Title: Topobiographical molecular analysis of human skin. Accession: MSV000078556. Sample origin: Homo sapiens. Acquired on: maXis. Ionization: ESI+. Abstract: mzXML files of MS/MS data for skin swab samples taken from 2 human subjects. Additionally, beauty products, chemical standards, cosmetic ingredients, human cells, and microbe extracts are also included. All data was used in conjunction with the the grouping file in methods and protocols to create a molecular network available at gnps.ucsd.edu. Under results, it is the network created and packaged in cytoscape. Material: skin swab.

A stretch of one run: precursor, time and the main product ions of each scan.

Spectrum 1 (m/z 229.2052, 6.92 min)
Peak m/z & I(rel) \\
87.043 & 26 \\
97.063 & 39 \\
97.098 & 43 \\
101.058 & 26 \\
103.074 & 100 \\
105.031 & 38 \\
107.084 & 35 \\
109.100 & 26 \\
111.118 & 26 \\
115.077 & 34 \\
117.088 & 47 \\
125.097 & 47 \\
127.075 & 26 \\
127.121 & 31 \\
135.115 & 42 \\
140.113 & 27 \\
145.120 & 27 \\
149.062 & 32 \\
153.125 & 43 \\
163.940 & 28 \\
169.046 & 25 \\
173.148 & 54 \\
175.154 & 26 \\
181.082 & 25 \\
187.169 & 42 \\
195.176 & 25 \\
209.186 & 34 \\
223.014 & 27 \\

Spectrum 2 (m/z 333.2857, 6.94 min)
Peak m/z & I(rel) \\
92.056 & 5 \\
105.032 & 24 \\
105.066 & 4 \\
107.067 & 3 \\
120.924 & 3 \\
123.113 & 4 \\
133.086 & 5 \\
149.058 & 100 \\
150.061 & 9 \\
151.096 & 18 \\
163.143 & 3 \\
183.010 & 5 \\
183.207 & 4 \\
211.004 & 4 \\
223.989 & 5 \\
240.194 & 3 \\
245.105 & 3 \\
293.068 & 4 \\
295.219 & 3 \\
296.012 & 3 \\
299.044 & 3 \\
314.282 & 3 \\
315.251 & 4 \\

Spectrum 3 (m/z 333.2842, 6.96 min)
Peak m/z & I(rel) \\
89.060 & 5 \\
95.083 & 6 \\
105.031 & 34 \\
106.036 & 11 \\
107.067 & 6 \\
119.081 & 5 \\
123.117 & 6 \\
133.082 & 5 \\
147.115 & 6 \\
149.059 & 100 \\
150.063 & 9 \\
151.074 & 6 \\
151.096 & 32 \\
163.077 & 6 \\
200.021 & 5 \\
209.005 & 5 \\
259.120 & 5 \\
284.963 & 5 \\
299.267 & 6 \\
306.085 & 5 \\
310.028 & 5 \\
313.049 & 5 \\
313.276 & 7 \\

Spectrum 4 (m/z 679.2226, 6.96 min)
Peak m/z & I(rel) \\
127.107 & 2 \\
129.071 & 4 \\
147.112 & 3 \\
164.081 & 2 \\
191.075 & 2 \\
192.148 & 3 \\
209.137 & 3 \\
245.090 & 2 \\
246.090 & 3 \\
251.058 & 2 \\
275.240 & 2 \\
307.851 & 3 \\
337.104 & 53 \\
338.107 & 7 \\
339.110 & 4 \\
339.255 & 3 \\
345.202 & 2 \\
348.293 & 2 \\
364.260 & 2 \\
365.134 & 100 \\
366.136 & 20 \\
383.168 & 2 \\
404.779 & 3 \\
413.190 & 2 \\
477.192 & 2 \\
675.321 & 2 \\
677.402 & 3 \\
677.482 & 6 \\

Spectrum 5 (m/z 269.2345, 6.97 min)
Peak m/z & I(rel) \\
95.090 & 6 \\
103.071 & 13 \\
109.099 & 14 \\
111.079 & 10 \\
117.087 & 12 \\
123.115 & 9 \\
138.133 & 8 \\
139.105 & 5 \\
145.125 & 10 \\
150.135 & 5 \\
158.955 & 5 \\
163.143 & 5 \\
173.148 & 5 \\
187.165 & 4 \\
204.107 & 5 \\
205.190 & 7 \\
209.114 & 6 \\
211.203 & 17 \\
212.207 & 8 \\
229.031 & 5 \\
229.213 & 100 \\
230.216 & 17 \\
247.225 & 43 \\
248.229 & 7 \\
249.150 & 5 \\
251.115 & 4 \\
262.247 & 5 \\
267.153 & 12 \\

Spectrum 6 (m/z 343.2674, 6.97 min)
Peak m/z & I(rel) \\
104.948 & 4 \\
105.033 & 57 \\
106.036 & 6 \\
109.094 & 4 \\
111.120 & 4 \\
121.103 & 5 \\
133.100 & 4 \\
149.133 & 7 \\
156.058 & 4 \\
156.105 & 6 \\
160.085 & 4 \\
162.945 & 4 \\
163.074 & 100 \\
163.107 & 5 \\
171.136 & 4 \\
194.994 & 4 \\
229.994 & 4 \\
233.222 & 5 \\
251.234 & 13 \\
252.236 & 5 \\
269.250 & 4 \\
285.184 & 5 \\
285.248 & 5 \\
289.051 & 4 \\
301.150 & 5 \\
307.258 & 5 \\
319.164 & 5 \\
325.272 & 9 \\

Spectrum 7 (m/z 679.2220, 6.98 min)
Peak m/z & I(rel) \\
105.034 & 4 \\
105.069 & 3 \\
109.096 & 3 \\
126.100 & 3 \\
139.072 & 4 \\
141.115 & 3 \\
197.096 & 4 \\
199.139 & 4 \\
208.132 & 4 \\
212.158 & 4 \\
228.994 & 3 \\
275.227 & 3 \\
293.170 & 4 \\
337.103 & 63 \\
337.188 & 4 \\
338.106 & 19 \\
339.112 & 5 \\
341.205 & 4 \\
344.157 & 3 \\
365.133 & 100 \\
366.136 & 24 \\
367.137 & 5 \\
514.317 & 3 \\
661.448 & 4 \\
672.389 & 4 \\
676.423 & 4 \\
677.425 & 5 \\
677.575 & 3 \\

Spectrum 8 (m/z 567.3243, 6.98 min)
Peak m/z & I(rel) \\
133.085 & 9 \\
135.117 & 10 \\
155.182 & 8 \\
214.091 & 9 \\
221.141 & 8 \\
267.162 & 9 \\
271.258 & 14 \\
279.103 & 11 \\
282.130 & 8 \\
296.686 & 9 \\
311.222 & 9 \\
315.285 & 12 \\
323.108 & 9 \\
327.196 & 8 \\
344.234 & 8 \\
371.223 & 25 \\
372.237 & 8 \\
420.342 & 8 \\
443.335 & 20 \\
444.331 & 14 \\
511.341 & 8 \\
529.366 & 11 \\
546.356 & 16 \\
551.359 & 12 \\
553.428 & 100 \\
554.427 & 24 \\
565.348 & 11 \\
565.407 & 11 \\

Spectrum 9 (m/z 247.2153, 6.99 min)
Peak m/z & I(rel) \\
97.100 & 3 \\
101.058 & 2 \\
103.074 & 14 \\
104.084 & 2 \\
109.100 & 6 \\
111.112 & 3 \\
112.122 & 3 \\
117.089 & 17 \\
121.098 & 3 \\
131.106 & 4 \\
135.115 & 2 \\
139.110 & 2 \\
145.122 & 4 \\
149.115 & 2 \\
153.127 & 5 \\
159.133 & 6 \\
163.145 & 2 \\
173.116 & 2 \\
173.152 & 6 \\
179.150 & 2 \\
185.910 & 2 \\
191.178 & 6 \\
201.158 & 2 \\
209.190 & 3 \\
211.198 & 2 \\
229.214 & 100 \\
230.218 & 18 \\
231.220 & 4 \\

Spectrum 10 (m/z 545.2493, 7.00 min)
Peak m/z & I(rel) \\
111.047 & 27 \\
121.101 & 38 \\
142.938 & 68 \\
155.101 & 25 \\
199.155 & 28 \\
219.185 & 27 \\
225.106 & 25 \\
229.145 & 29 \\
234.183 & 25 \\
272.165 & 26 \\
273.179 & 100 \\
274.183 & 60 \\
281.241 & 42 \\
283.160 & 27 \\
333.239 & 41 \\
335.227 & 25 \\
337.112 & 27 \\
345.261 & 25 \\
353.262 & 25 \\
365.129 & 25 \\
370.256 & 28 \\
441.321 & 31 \\
457.253 & 26 \\
527.351 & 45 \\
542.330 & 34 \\
542.501 & 74 \\
543.333 & 42 \\
543.387 & 38 \\

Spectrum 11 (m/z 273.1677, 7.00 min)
Peak m/z & I(rel) \\
93.118 & 6 \\
99.113 & 7 \\
103.073 & 13 \\
104.074 & 6 \\
107.081 & 8 \\
109.099 & 6 \\
113.130 & 6 \\
123.118 & 9 \\
128.061 & 6 \\
128.118 & 7 \\
131.115 & 6 \\
132.113 & 7 \\
136.113 & 6 \\
145.113 & 7 \\
150.130 & 10 \\
159.134 & 12 \\
173.147 & 7 \\
195.050 & 6 \\
195.097 & 7 \\
201.155 & 7 \\
212.208 & 14 \\
229.213 & 52 \\
230.218 & 100 \\
231.219 & 22 \\
241.072 & 6 \\
247.221 & 16 \\
248.227 & 15 \\
257.243 & 6 \\

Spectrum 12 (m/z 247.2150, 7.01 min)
Peak m/z & I(rel) \\
89.056 & 3 \\
95.085 & 3 \\
97.063 & 4 \\
103.071 & 12 \\
107.087 & 4 \\
111.118 & 4 \\
117.089 & 6 \\
120.081 & 3 \\
125.096 & 4 \\
131.044 & 5 \\
131.103 & 4 \\
135.117 & 5 \\
139.108 & 9 \\
145.119 & 5 \\
149.127 & 3 \\
153.127 & 4 \\
157.118 & 4 \\
159.135 & 7 \\
174.158 & 4 \\
178.122 & 4 \\
191.157 & 4 \\
207.143 & 5 \\
212.146 & 5 \\
229.215 & 100 \\
230.216 & 16 \\
245.140 & 4 \\

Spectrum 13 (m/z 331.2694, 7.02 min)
Peak m/z & I(rel) \\
95.081 & 4 \\
105.032 & 18 \\
109.102 & 10 \\
111.118 & 4 \\
119.086 & 4 \\
125.131 & 7 \\
133.080 & 4 \\
137.963 & 4 \\
149.021 & 4 \\
149.058 & 100 \\
150.064 & 15 \\
195.227 & 5 \\
205.051 & 5 \\
206.117 & 5 \\
209.097 & 5 \\
221.220 & 4 \\
222.221 & 4 \\
227.202 & 4 \\
230.157 & 4 \\
231.135 & 4 \\
240.235 & 5 \\
267.160 & 7 \\
277.135 & 4 \\
284.708 & 4 \\
303.183 & 6 \\
313.275 & 13 \\
314.274 & 5 \\
329.241 & 5 \\

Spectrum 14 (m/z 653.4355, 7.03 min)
Peak m/z & I(rel) \\
133.084 & 4 \\
144.073 & 4 \\
163.071 & 5 \\
173.079 & 3 \\
190.163 & 3 \\
221.134 & 4 \\
261.107 & 4 \\
274.235 & 4 \\
276.184 & 4 \\
311.252 & 6 \\
329.255 & 4 \\
337.104 & 100 \\
338.106 & 31 \\
339.108 & 10 \\
343.222 & 3 \\
348.267 & 3 \\
365.136 & 6 \\
385.214 & 4 \\
393.219 & 4 \\
399.079 & 4 \\
441.291 & 4 \\
522.856 & 4 \\
533.222 & 4 \\
543.713 & 4 \\
570.354 & 3 \\
594.802 & 4 \\
610.272 & 3 \\
651.400 & 5 \\

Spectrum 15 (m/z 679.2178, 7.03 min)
Peak m/z & I(rel) \\
105.036 & 2 \\
109.061 & 2 \\
109.099 & 3 \\
117.070 & 3 \\
131.024 & 2 \\
189.164 & 2 \\
223.150 & 2 \\
234.068 & 2 \\
261.105 & 2 \\
262.762 & 2 \\
283.257 & 3 \\
337.103 & 44 \\
337.348 & 2 \\
338.105 & 11 \\
339.101 & 4 \\
364.301 & 2 \\
365.134 & 100 \\
366.135 & 24 \\
367.135 & 3 \\
367.309 & 2 \\
385.354 & 3 \\
395.248 & 3 \\
441.228 & 2 \\
473.365 & 3 \\
511.278 & 2 \\
591.219 & 2 \\
609.467 & 2 \\
677.452 & 5 \\

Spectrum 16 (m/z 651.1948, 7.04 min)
Peak m/z & I(rel) \\
143.089 & 6 \\
157.098 & 5 \\
163.073 & 8 \\
198.040 & 6 \\
221.115 & 9 \\
230.151 & 7 \\
260.168 & 6 \\
267.024 & 5 \\
301.207 & 5 \\
307.188 & 6 \\
317.706 & 7 \\
321.105 & 8 \\
322.110 & 5 \\
327.200 & 7 \\
336.981 & 7 \\
337.104 & 100 \\
338.108 & 18 \\
339.110 & 7 \\
365.129 & 21 \\
366.141 & 7 \\
388.263 & 6 \\
430.276 & 5 \\
621.274 & 5 \\
622.285 & 6 \\
636.902 & 7 \\
643.048 & 6 \\
644.943 & 7 \\
645.437 & 8 \\

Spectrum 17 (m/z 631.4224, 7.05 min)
Peak m/z & I(rel) \\
102.064 & 3 \\
124.077 & 3 \\
189.012 & 5 \\
197.230 & 3 \\
229.115 & 3 \\
261.108 & 25 \\
262.110 & 11 \\
263.113 & 5 \\
287.087 & 8 \\
288.102 & 3 \\
289.248 & 3 \\
317.178 & 7 \\
334.751 & 3 \\
337.104 & 15 \\
343.143 & 3 \\
356.755 & 3 \\
375.324 & 3 \\
377.221 & 3 \\
379.224 & 3 \\
395.363 & 3 \\
409.122 & 25 \\
410.134 & 4 \\
507.197 & 19 \\
508.193 & 6 \\
509.205 & 4 \\
615.430 & 6 \\
629.235 & 100 \\
629.389 & 6 \\

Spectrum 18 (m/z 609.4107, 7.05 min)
Peak m/z & I(rel) \\
102.064 & 5 \\
105.031 & 13 \\
125.132 & 5 \\
133.085 & 15 \\
145.100 & 8 \\
163.074 & 28 \\
167.105 & 10 \\
199.147 & 8 \\
221.116 & 18 \\
255.208 & 7 \\
267.155 & 11 \\
312.251 & 7 \\
326.196 & 8 \\
366.139 & 6 \\
395.366 & 100 \\
395.418 & 8 \\
396.368 & 50 \\
397.369 & 7 \\
411.365 & 11 \\
412.368 & 9 \\
429.374 & 6 \\
429.435 & 5 \\
448.386 & 12 \\
527.439 & 6 \\
531.380 & 8 \\
577.369 & 5 \\
600.929 & 16 \\
601.429 & 12 \\

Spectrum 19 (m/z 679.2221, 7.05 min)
Peak m/z & I(rel) \\
95.085 & 3 \\
111.082 & 3 \\
175.149 & 3 \\
190.163 & 3 \\
201.971 & 3 \\
207.012 & 3 \\
217.189 & 3 \\
256.267 & 3 \\
319.295 & 3 \\
335.248 & 3 \\
337.101 & 49 \\
338.107 & 18 \\
345.150 & 3 \\
350.206 & 3 \\
362.316 & 3 \\
365.133 & 100 \\
366.137 & 27 \\
367.143 & 6 \\
377.263 & 3 \\
381.112 & 5 \\
395.361 & 4 \\
401.209 & 3 \\
453.778 & 3 \\
477.284 & 3 \\
495.391 & 3 \\
510.366 & 3 \\
520.313 & 3 \\
521.298 & 3 \\

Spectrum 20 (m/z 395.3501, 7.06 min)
Peak m/z & I(rel) \\
105.069 & 19 \\
109.097 & 15 \\
111.117 & 12 \\
133.097 & 34 \\
137.131 & 14 \\
145.100 & 76 \\
147.115 & 33 \\
151.148 & 11 \\
157.097 & 13 \\
159.115 & 47 \\
173.129 & 13 \\
177.111 & 18 \\
187.148 & 18 \\
195.121 & 100 \\
199.146 & 20 \\
201.161 & 12 \\
213.165 & 13 \\
227.179 & 11 \\
241.193 & 20 \\
247.239 & 17 \\
255.210 & 19 \\
275.273 & 19 \\
301.289 & 13 \\
313.289 & 11 \\
329.318 & 13 \\
339.301 & 15 \\
377.325 & 57 \\
378.323 & 35 \\

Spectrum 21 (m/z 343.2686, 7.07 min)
Peak m/z & I(rel) \\
104.056 & 7 \\
105.032 & 12 \\
111.078 & 6 \\
119.083 & 6 \\
122.103 & 5 \\
125.091 & 6 \\
135.115 & 17 \\
137.129 & 7 \\
149.132 & 5 \\
152.154 & 5 \\
153.121 & 10 \\
163.074 & 100 \\
163.144 & 6 \\
164.079 & 14 \\
181.162 & 6 \\
205.123 & 5 \\
209.189 & 8 \\
233.227 & 14 \\
234.230 & 9 \\
251.235 & 28 \\
252.242 & 5 \\
263.262 & 5 \\
265.004 & 5 \\
269.254 & 6 \\
307.254 & 5 \\
325.270 & 23 \\
326.275 & 11 \\
327.076 & 7 \\

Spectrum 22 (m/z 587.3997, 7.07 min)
Peak m/z & I(rel) \\
102.068 & 26 \\
105.030 & 28 \\
110.064 & 24 \\
115.080 & 29 \\
177.115 & 24 \\
199.119 & 26 \\
212.129 & 27 \\
213.182 & 26 \\
234.077 & 38 \\
245.915 & 28 \\
284.245 & 29 \\
305.216 & 24 \\
331.138 & 26 \\
339.185 & 34 \\
365.131 & 31 \\
371.796 & 30 \\
404.184 & 24 \\
418.083 & 30 \\
443.361 & 28 \\
488.257 & 28 \\
509.422 & 48 \\
553.380 & 26 \\
559.401 & 29 \\
578.914 & 100 \\
579.068 & 26 \\
579.410 & 39 \\
579.911 & 70 \\
582.390 & 26 \\

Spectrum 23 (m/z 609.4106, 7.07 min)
Peak m/z & I(rel) \\
123.117 & 9 \\
145.097 & 9 \\
159.115 & 13 \\
163.073 & 26 \\
164.104 & 9 \\
177.108 & 13 \\
245.065 & 9 \\
255.209 & 9 \\
256.259 & 32 \\
265.144 & 9 \\
267.157 & 14 \\
311.253 & 11 \\
365.134 & 17 \\
393.349 & 14 \\
395.365 & 100 \\
396.372 & 39 \\
411.362 & 27 \\
412.361 & 17 \\
414.258 & 9 \\
429.364 & 16 \\
430.366 & 11 \\
447.380 & 13 \\
527.435 & 9 \\
531.383 & 42 \\
532.387 & 11 \\
544.177 & 9 \\
601.917 & 13 \\
607.427 & 14 \\

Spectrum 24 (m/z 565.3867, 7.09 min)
Peak m/z & I(rel) \\
99.081 & 19 \\
117.087 & 19 \\
133.085 & 52 \\
154.087 & 23 \\
199.094 & 19 \\
227.130 & 21 \\
239.150 & 19 \\
251.121 & 27 \\
257.097 & 35 \\
311.258 & 35 \\
325.197 & 25 \\
329.136 & 27 \\
365.138 & 24 \\
366.140 & 24 \\
374.281 & 20 \\
394.802 & 19 \\
415.821 & 24 \\
450.275 & 29 \\
487.343 & 20 \\
511.373 & 27 \\
527.354 & 60 \\
528.366 & 33 \\
556.898 & 100 \\
557.396 & 85 \\
557.899 & 65 \\
558.400 & 31 \\
559.370 & 21 \\
559.406 & 24 \\

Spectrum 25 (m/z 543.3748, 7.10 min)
Peak m/z & I(rel) \\
102.066 & 20 \\
129.060 & 8 \\
131.072 & 8 \\
133.085 & 20 \\
182.092 & 9 \\
223.150 & 8 \\
305.763 & 9 \\
337.100 & 19 \\
349.776 & 8 \\
353.223 & 9 \\
372.790 & 8 \\
377.209 & 12 \\
507.357 & 9 \\
512.866 & 18 \\
525.371 & 8 \\
526.382 & 8 \\
526.879 & 8 \\
527.360 & 15 \\
528.358 & 9 \\
534.884 & 100 \\
535.384 & 96 \\
535.727 & 8 \\
535.883 & 26 \\
536.397 & 9 \\
536.878 & 11 \\
537.361 & 49 \\
537.862 & 22 \\
540.377 & 8 \\

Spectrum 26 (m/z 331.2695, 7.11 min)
Peak m/z & I(rel) \\
95.082 & 4 \\
97.098 & 5 \\
105.033 & 24 \\
107.087 & 4 \\
109.101 & 5 \\
110.116 & 4 \\
111.115 & 8 \\
123.115 & 9 \\
125.129 & 5 \\
128.149 & 5 \\
137.133 & 9 \\
145.103 & 5 \\
149.058 & 100 \\
150.062 & 21 \\
166.166 & 6 \\
176.108 & 5 \\
210.147 & 5 \\
219.044 & 6 \\
220.211 & 5 \\
239.235 & 16 \\
257.258 & 5 \\
270.178 & 5 \\
281.176 & 5 \\
313.228 & 5 \\
313.270 & 40 \\
313.355 & 5 \\
314.274 & 23 \\
329.230 & 5 \\

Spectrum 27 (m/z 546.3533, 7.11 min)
Peak m/z & I(rel) \\
89.060 & 6 \\
102.069 & 5 \\
105.070 & 6 \\
132.075 & 5 \\
133.083 & 14 \\
177.109 & 9 \\
221.144 & 7 \\
285.278 & 6 \\
313.216 & 6 \\
337.098 & 13 \\
338.111 & 8 \\
340.236 & 6 \\
393.806 & 6 \\
428.262 & 6 \\
429.275 & 7 \\
509.381 & 7 \\
518.179 & 6 \\
534.881 & 38 \\
535.381 & 30 \\
535.883 & 17 \\
536.392 & 8 \\
537.361 & 17 \\
537.858 & 11 \\
538.359 & 8 \\
543.397 & 47 \\
543.638 & 6 \\
543.897 & 100 \\
544.401 & 43 \\

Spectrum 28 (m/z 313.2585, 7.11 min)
Peak m/z & I(rel) \\
95.083 & 26 \\
105.031 & 83 \\
131.087 & 31 \\
147.117 & 21 \\
149.058 & 100 \\
163.148 & 23 \\
177.087 & 19 \\
203.021 & 19 \\
205.071 & 21 \\
239.229 & 24 \\
256.999 & 20 \\
257.241 & 32 \\
261.143 & 20 \\
275.250 & 23 \\
290.903 & 28 \\
293.033 & 21 \\
297.132 & 21 \\
311.255 & 42 \\

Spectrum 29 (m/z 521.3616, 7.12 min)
Peak m/z & I(rel) \\
102.142 & 9 \\
117.092 & 9 \\
133.086 & 14 \\
134.091 & 8 \\
163.073 & 11 \\
177.115 & 16 \\
216.115 & 9 \\
243.151 & 11 \\
307.254 & 10 \\
333.188 & 11 \\
337.105 & 12 \\
349.719 & 8 \\
350.273 & 8 \\
356.189 & 8 \\
356.252 & 14 \\
365.136 & 20 \\
371.792 & 14 \\
375.196 & 11 \\
377.221 & 9 \\
504.356 & 16 \\
512.870 & 100 \\
513.368 & 98 \\
513.872 & 46 \\
514.385 & 12 \\
515.030 & 9 \\
515.351 & 45 \\
515.851 & 19 \\
516.352 & 11 \\

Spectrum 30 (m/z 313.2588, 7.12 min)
Peak m/z & I(rel) \\
98.074 & 16 \\
101.062 & 16 \\
105.032 & 64 \\
109.101 & 40 \\
123.111 & 53 \\
124.121 & 19 \\
131.108 & 16 \\
149.058 & 100 \\
150.067 & 22 \\
173.160 & 27 \\
175.146 & 16 \\
177.090 & 31 \\
205.196 & 18 \\
239.233 & 16 \\
257.244 & 64 \\
265.181 & 19 \\
271.218 & 15 \\
277.173 & 18 \\
285.060 & 17 \\
297.231 & 22 \\

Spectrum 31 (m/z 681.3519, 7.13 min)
Peak m/z & I(rel) \\
125.093 & 4 \\
165.170 & 5 \\
171.100 & 4 \\
175.146 & 4 \\
193.155 & 4 \\
194.104 & 4 \\
195.101 & 4 \\
244.104 & 3 \\
277.018 & 4 \\
313.273 & 4 \\
325.194 & 6 \\
331.278 & 5 \\
331.318 & 4 \\
337.103 & 67 \\
338.105 & 13 \\
339.185 & 3 \\
348.182 & 3 \\
348.215 & 4 \\
353.263 & 69 \\
354.266 & 19 \\
354.333 & 3 \\
365.135 & 100 \\
366.135 & 21 \\
367.137 & 4 \\
386.401 & 4 \\
412.350 & 4 \\
515.905 & 3 \\
677.349 & 5 \\

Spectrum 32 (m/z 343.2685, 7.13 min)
Peak m/z & I(rel) \\
95.081 & 6 \\
105.032 & 51 \\
105.070 & 5 \\
106.036 & 9 \\
109.101 & 7 \\
121.099 & 12 \\
131.085 & 5 \\
135.041 & 8 \\
135.115 & 18 \\
149.128 & 10 \\
152.151 & 5 \\
162.978 & 5 \\
163.073 & 100 \\
164.076 & 25 \\
165.086 & 7 \\
187.165 & 7 \\
223.061 & 7 \\
233.222 & 37 \\
234.226 & 5 \\
251.236 & 9 \\
269.237 & 7 \\
279.169 & 6 \\
301.220 & 5 \\
306.182 & 6 \\
310.203 & 7 \\
316.198 & 6 \\
325.266 & 7 \\
326.203 & 5 \\

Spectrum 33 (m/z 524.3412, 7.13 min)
Peak m/z & I(rel) \\
133.081 & 11 \\
149.133 & 9 \\
176.977 & 9 \\
177.117 & 11 \\
184.144 & 10 \\
243.148 & 16 \\
269.139 & 10 \\
328.268 & 9 \\
349.781 & 9 \\
357.198 & 9 \\
358.785 & 10 \\
365.134 & 13 \\
414.764 & 12 \\
416.312 & 10 \\
432.279 & 9 \\
491.347 & 19 \\
497.353 & 10 \\
504.441 & 10 \\
512.871 & 57 \\
513.366 & 47 \\
513.874 & 29 \\
515.305 & 11 \\
515.349 & 35 \\
515.853 & 18 \\
521.216 & 14 \\
521.385 & 100 \\
521.885 & 90 \\
522.385 & 40 \\

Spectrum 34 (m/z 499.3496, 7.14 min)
Peak m/z & I(rel) \\
102.064 & 5 \\
133.083 & 12 \\
142.082 & 6 \\
155.125 & 5 \\
177.108 & 10 \\
210.115 & 6 \\
255.211 & 6 \\
261.111 & 7 \\
265.159 & 5 \\
285.275 & 8 \\
333.182 & 5 \\
392.745 & 10 \\
395.224 & 5 \\
395.734 & 9 \\
399.739 & 7 \\
479.336 & 6 \\
479.384 & 7 \\
482.333 & 7 \\
483.353 & 5 \\
490.855 & 100 \\
491.356 & 42 \\
491.856 & 29 \\
492.356 & 6 \\
493.333 & 29 \\
493.397 & 5 \\
493.836 & 12 \\
497.312 & 5 \\
497.363 & 13 \\

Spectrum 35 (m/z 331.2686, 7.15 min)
Peak m/z & I(rel) \\
105.032 & 38 \\
106.035 & 4 \\
111.116 & 5 \\
113.111 & 5 \\
114.967 & 4 \\
121.099 & 5 \\
127.149 & 4 \\
139.114 & 4 \\
143.148 & 5 \\
149.058 & 100 \\
150.060 & 4 \\
151.059 & 4 \\
161.130 & 4 \\
187.143 & 4 \\
187.165 & 4 \\
194.123 & 4 \\
195.091 & 5 \\
199.024 & 5 \\
205.194 & 4 \\
218.871 & 4 \\
238.226 & 6 \\
239.236 & 5 \\
257.242 & 5 \\
277.193 & 5 \\
308.894 & 5 \\
311.189 & 5 \\
313.272 & 17 \\
314.275 & 8 \\

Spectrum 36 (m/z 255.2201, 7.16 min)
Peak m/z & I(rel) \\
95.083 & 11 \\
97.063 & 10 \\
97.099 & 10 \\
107.084 & 18 \\
109.099 & 22 \\
111.079 & 13 \\
111.115 & 9 \\
121.099 & 28 \\
123.114 & 20 \\
125.095 & 26 \\
125.130 & 7 \\
129.089 & 10 \\
135.116 & 43 \\
137.130 & 13 \\
139.111 & 25 \\
143.107 & 10 \\
149.131 & 54 \\
153.125 & 24 \\
157.118 & 7 \\
163.146 & 35 \\
167.141 & 24 \\
168.149 & 7 \\
177.161 & 12 \\
181.155 & 19 \\
195.172 & 14 \\
219.209 & 100 \\
220.212 & 15 \\
237.219 & 53 \\

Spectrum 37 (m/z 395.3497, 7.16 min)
Peak m/z & I(rel) \\
95.085 & 32 \\
105.069 & 47 \\
107.082 & 41 \\
117.067 & 37 \\
119.082 & 40 \\
121.098 & 23 \\
130.075 & 28 \\
131.083 & 46 \\
133.100 & 71 \\
145.099 & 86 \\
147.115 & 76 \\
157.098 & 33 \\
159.115 & 100 \\
161.131 & 22 \\
173.130 & 37 \\
185.130 & 26 \\
187.148 & 22 \\
199.144 & 44 \\
213.163 & 45 \\
221.223 & 25 \\
233.222 & 25 \\
241.192 & 53 \\
247.239 & 32 \\
255.207 & 24 \\
275.272 & 37 \\
283.238 & 37 \\
289.285 & 31 \\
297.256 & 24 \\

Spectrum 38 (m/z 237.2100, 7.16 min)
Peak m/z & I(rel) \\
93.070 & 18 \\
97.065 & 15 \\
97.096 & 13 \\
105.033 & 34 \\
109.101 & 22 \\
111.118 & 13 \\
121.099 & 24 \\
122.100 & 14 \\
123.116 & 22 \\
125.096 & 13 \\
135.116 & 34 \\
137.131 & 49 \\
139.115 & 14 \\
149.133 & 29 \\
153.129 & 19 \\
163.072 & 36 \\
163.145 & 32 \\
165.158 & 13 \\
167.139 & 12 \\
203.179 & 13 \\
217.077 & 14 \\
217.121 & 14 \\
219.209 & 100 \\
220.216 & 51 \\
221.112 & 14 \\
221.144 & 14 \\
222.044 & 18 \\
235.130 & 16 \\

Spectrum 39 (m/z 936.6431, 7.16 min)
Peak m/z & I(rel) \\
95.897 & 15 \\
117.069 & 15 \\
197.046 & 15 \\
200.122 & 15 \\
206.097 & 16 \\
219.121 & 23 \\
278.230 & 17 \\
281.246 & 16 \\
297.207 & 15 \\
309.200 & 18 \\
353.219 & 16 \\
374.192 & 18 \\
388.240 & 19 \\
395.363 & 25 \\
485.300 & 22 \\
630.525 & 17 \\
636.781 & 17 \\
681.486 & 19 \\
686.824 & 19 \\
705.419 & 17 \\
723.577 & 16 \\
763.584 & 17 \\
786.370 & 16 \\
797.363 & 19 \\
919.659 & 100 \\
920.679 & 21 \\
921.658 & 25 \\
933.627 & 15 \\

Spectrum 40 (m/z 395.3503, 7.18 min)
Peak m/z & I(rel) \\
91.054 & 22 \\
105.067 & 23 \\
109.100 & 31 \\
111.116 & 23 \\
117.068 & 39 \\
119.087 & 22 \\
121.100 & 20 \\
129.070 & 29 \\
133.099 & 41 \\
137.129 & 36 \\
145.098 & 100 \\
147.112 & 36 \\
157.099 & 47 \\
171.114 & 21 \\
173.128 & 31 \\
175.152 & 23 \\
185.131 & 27 \\
213.161 & 26 \\
215.176 & 22 \\
241.195 & 33 \\
261.259 & 28 \\
283.236 & 30 \\
298.258 & 26 \\
299.157 & 21 \\
301.286 & 23 \\
315.303 & 22 \\
327.303 & 22 \\
329.309 & 23 \\

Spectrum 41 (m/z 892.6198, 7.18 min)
Peak m/z & I(rel) \\
133.086 & 62 \\
139.150 & 24 \\
145.098 & 24 \\
178.108 & 23 \\
239.193 & 26 \\
241.253 & 28 \\
256.140 & 26 \\
267.176 & 25 \\
283.170 & 25 \\
283.260 & 25 \\
297.166 & 25 \\
309.186 & 35 \\
312.219 & 28 \\
313.207 & 27 \\
329.304 & 36 \\
333.239 & 23 \\
373.328 & 29 \\
395.169 & 25 \\
427.211 & 40 \\
440.243 & 25 \\
479.312 & 36 \\
563.268 & 26 \\
635.330 & 27 \\
635.430 & 25 \\
656.635 & 29 \\
729.596 & 28 \\
875.634 & 100 \\
876.624 & 57 \\

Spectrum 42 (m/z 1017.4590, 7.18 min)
Peak m/z & I(rel) \\
105.031 & 32 \\
129.054 & 43 \\
134.084 & 30 \\
162.091 & 28 \\
177.087 & 87 \\
203.114 & 29 \\
255.158 & 28 \\
334.115 & 31 \\
345.138 & 28 \\
365.138 & 28 \\
377.198 & 46 \\
405.223 & 31 \\
427.211 & 100 \\
441.241 & 38 \\
458.274 & 29 \\
545.235 & 37 \\
625.225 & 28 \\
641.315 & 37 \\
695.362 & 53 \\
696.368 & 34 \\
699.822 & 36 \\
746.346 & 28 \\
756.049 & 28 \\
799.384 & 48 \\
892.377 & 29 \\
1013.556 & 54 \\
1014.541 & 60 \\
1015.619 & 36 \\

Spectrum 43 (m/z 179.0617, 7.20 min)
Peak m/z & I(rel) \\
103.048 & 5 \\
105.032 & 6 \\
121.027 & 7 \\
123.045 & 7 \\
131.999 & 6 \\
133.062 & 20 \\
161.059 & 100 \\
162.059 & 21 \\
177.088 & 6 \\

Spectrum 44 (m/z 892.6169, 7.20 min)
Peak m/z & I(rel) \\
115.052 & 46 \\
123.041 & 43 \\
128.064 & 43 \\
165.061 & 41 \\
182.000 & 52 \\
211.045 & 41 \\
212.042 & 41 \\
221.142 & 41 \\
223.041 & 41 \\
292.153 & 41 \\
311.189 & 48 \\
326.149 & 70 \\
329.195 & 45 \\
337.106 & 55 \\
353.266 & 73 \\
427.211 & 45 \\
485.274 & 43 \\
561.332 & 52 \\
563.358 & 50 \\
564.335 & 43 \\
638.427 & 100 \\
641.438 & 98 \\
682.672 & 45 \\
848.534 & 43 \\
875.622 & 46 \\
889.555 & 50 \\
889.605 & 55 \\
890.550 & 68 \\

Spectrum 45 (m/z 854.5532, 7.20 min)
Peak m/z & I(rel) \\
115.076 & 34 \\
159.979 & 28 \\
166.074 & 29 \\
178.116 & 33 \\
269.113 & 30 \\
297.008 & 28 \\
357.198 & 27 \\
408.279 & 28 \\
427.203 & 99 \\
429.135 & 28 \\
511.357 & 29 \\
513.335 & 29 \\
562.364 & 34 \\
577.303 & 29 \\
616.866 & 32 \\
652.932 & 28 \\
769.515 & 32 \\
821.548 & 29 \\
833.606 & 41 \\
834.636 & 29 \\
842.475 & 32 \\
842.521 & 29 \\
850.640 & 100 \\
851.548 & 33 \\
851.636 & 90 \\
851.856 & 30 \\
852.451 & 30 \\
852.644 & 60 \\

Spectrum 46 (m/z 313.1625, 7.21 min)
Peak m/z & I(rel) \\
95.085 & 12 \\
105.032 & 37 \\
109.099 & 24 \\
118.075 & 12 \\
123.113 & 12 \\
125.096 & 13 \\
127.107 & 12 \\
132.993 & 12 \\
135.041 & 52 \\
149.058 & 100 \\
153.129 & 12 \\
155.071 & 12 \\
161.094 & 25 \\
162.111 & 14 \\
177.092 & 25 \\
178.061 & 14 \\
187.018 & 12 \\
239.235 & 23 \\
245.056 & 12 \\
255.122 & 12 \\
255.237 & 16 \\
257.242 & 33 \\
258.247 & 17 \\
259.248 & 12 \\
271.224 & 12 \\
293.178 & 28 \\
297.276 & 20 \\
311.165 & 77 \\

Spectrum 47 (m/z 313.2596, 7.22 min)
Peak m/z & I(rel) \\
95.084 & 20 \\
101.128 & 9 \\
103.077 & 9 \\
105.032 & 26 \\
109.100 & 19 \\
117.072 & 9 \\
123.116 & 18 \\
135.045 & 11 \\
149.059 & 100 \\
150.030 & 9 \\
151.146 & 10 \\
152.041 & 10 \\
155.106 & 9 \\
161.098 & 24 \\
171.066 & 9 \\
177.051 & 9 \\
177.090 & 52 \\
177.165 & 10 \\
237.232 & 10 \\
239.236 & 58 \\
242.068 & 9 \\
257.246 & 65 \\
258.251 & 24 \\
275.258 & 11 \\
293.177 & 14 \\
299.253 & 10 \\
311.163 & 51 \\
311.263 & 13 \\

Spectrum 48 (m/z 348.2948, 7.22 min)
Peak m/z & I(rel) \\
95.084 & 3 \\
109.098 & 2 \\
123.115 & 3 \\
125.131 & 3 \\
137.130 & 3 \\
139.147 & 3 \\
151.148 & 3 \\
221.224 & 6 \\
239.235 & 69 \\
240.239 & 12 \\
257.244 & 7 \\
258.254 & 2 \\
313.272 & 100 \\
314.276 & 18 \\
315.276 & 4 \\
331.282 & 5 \\

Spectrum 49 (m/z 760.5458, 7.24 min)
Peak m/z & I(rel) \\
117.089 & 21 \\
133.083 & 52 \\
145.105 & 7 \\
161.114 & 15 \\
177.110 & 31 \\
197.210 & 7 \\
221.135 & 12 \\
223.159 & 11 \\
265.163 & 10 \\
285.277 & 20 \\
286.286 & 14 \\
329.300 & 34 \\
331.280 & 12 \\
373.328 & 8 \\
398.252 & 7 \\
427.207 & 25 \\
429.199 & 7 \\
483.333 & 10 \\
507.316 & 7 \\
547.340 & 9 \\
548.334 & 10 \\
611.468 & 8 \\
743.551 & 100 \\
744.552 & 60 \\
745.557 & 18 \\
746.563 & 8 \\
757.429 & 17 \\
758.434 & 13 \\

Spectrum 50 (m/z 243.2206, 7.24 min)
Peak m/z & I(rel) \\
88.951 & 29 \\
93.066 & 28 \\
101.059 & 54 \\
103.075 & 33 \\
115.112 & 42 \\
117.089 & 100 \\
121.098 & 28 \\
123.116 & 78 \\
125.096 & 28 \\
125.132 & 34 \\
128.981 & 29 \\
131.103 & 29 \\
135.112 & 33 \\
141.129 & 28 \\
149.136 & 58 \\
152.148 & 29 \\
153.126 & 37 \\
163.130 & 28 \\
173.129 & 30 \\
173.151 & 46 \\
187.170 & 86 \\
188.175 & 28 \\
191.165 & 28 \\
201.184 & 28 \\
205.196 & 30 \\
206.193 & 30 \\
207.209 & 55 \\
223.200 & 42 \\

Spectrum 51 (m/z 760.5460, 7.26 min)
Peak m/z & I(rel) \\
97.065 & 18 \\
117.089 & 18 \\
119.086 & 17 \\
133.082 & 17 \\
135.092 & 16 \\
170.095 & 16 \\
177.112 & 43 \\
178.119 & 17 \\
189.126 & 20 \\
197.222 & 19 \\
237.220 & 17 \\
267.157 & 16 \\
293.190 & 20 \\
317.197 & 16 \\
329.305 & 43 \\
337.109 & 17 \\
339.097 & 20 \\
415.830 & 18 \\
489.074 & 20 \\
503.259 & 17 \\
525.373 & 18 \\
547.327 & 24 \\
609.909 & 20 \\
725.933 & 17 \\
743.557 & 100 \\
744.544 & 32 \\
745.564 & 21 \\
757.465 & 18 \\
